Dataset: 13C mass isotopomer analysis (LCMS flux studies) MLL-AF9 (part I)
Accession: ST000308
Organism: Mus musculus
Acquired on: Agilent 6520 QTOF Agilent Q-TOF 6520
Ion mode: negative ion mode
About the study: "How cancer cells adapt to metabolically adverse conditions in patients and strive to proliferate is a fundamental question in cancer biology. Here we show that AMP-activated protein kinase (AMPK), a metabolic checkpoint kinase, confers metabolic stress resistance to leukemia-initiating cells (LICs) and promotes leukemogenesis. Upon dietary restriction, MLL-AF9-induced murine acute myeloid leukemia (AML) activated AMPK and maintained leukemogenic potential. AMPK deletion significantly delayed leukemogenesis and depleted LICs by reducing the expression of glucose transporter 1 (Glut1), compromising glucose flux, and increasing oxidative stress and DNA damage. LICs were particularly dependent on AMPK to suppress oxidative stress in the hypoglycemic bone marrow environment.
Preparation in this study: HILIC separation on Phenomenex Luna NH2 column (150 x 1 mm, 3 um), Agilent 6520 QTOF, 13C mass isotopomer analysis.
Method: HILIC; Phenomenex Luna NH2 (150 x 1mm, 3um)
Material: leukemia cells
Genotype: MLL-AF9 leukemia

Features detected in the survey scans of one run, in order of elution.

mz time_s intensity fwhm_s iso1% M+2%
347.091 752 1.5e3 35 - -
342.060 752 1.3e3 8 - -
797.548 752 1.3e3 91 - -
113.024 753 1.9e3 8 - -
579.077 753 1.5e3 29 - -
331.102 754 2.4e3 74 - -
585.361 754 2.1e3 16 - -
522.111 754 1.6e3 82 - -
356.993 755 1.6e3 69 - -
248.043 755 1.3e3 38 - -
211.077 756 1.3e3 45 - -
209.079 757 2.5e3 36 - -
529.169 757 1.5e3 27 - -
670.226 757 1.3e3 18 - -
486.249 757 1.3e3 46 - -
465.148 758 2.0e3 12 - -
529.288 758 1.3e3 14 - -
444.235 759 1.3e3 29 - -
174.106 760 2.9e3 33 - -
192.957 761 2.8e3 124 - -
96.020 762 2.9e3 9 - -
69.009 762 1.6e3 9 - -
335.054 762 1.5e3 6 - -
796.543 763 3.0e3 109 - -
945.475 765 2.5e3 20 94 -
162.838 766 2.1e3 113 - -
470.254 767 1.9e3 75 - -
314.905 768 3.6e3 113 - -
338.895 768 1.4e3 13 - -
146.866 769 5.6e3 93 - -
260.920 769 2.4e3 9 - -
136.935 769 2.3e3 88 - -
128.896 769 1.6e3 30 - -
260.918 770 2.9e3 132 - -
159.844 770 2.5e3 45 - -
337.897 770 1.8e3 11 - -
501.260 770 1.5e3 47 - -
347.087 770 1.4e3 10 - -
144.869 771 5.0e3 108 - -
161.841 771 2.7e3 60 - -
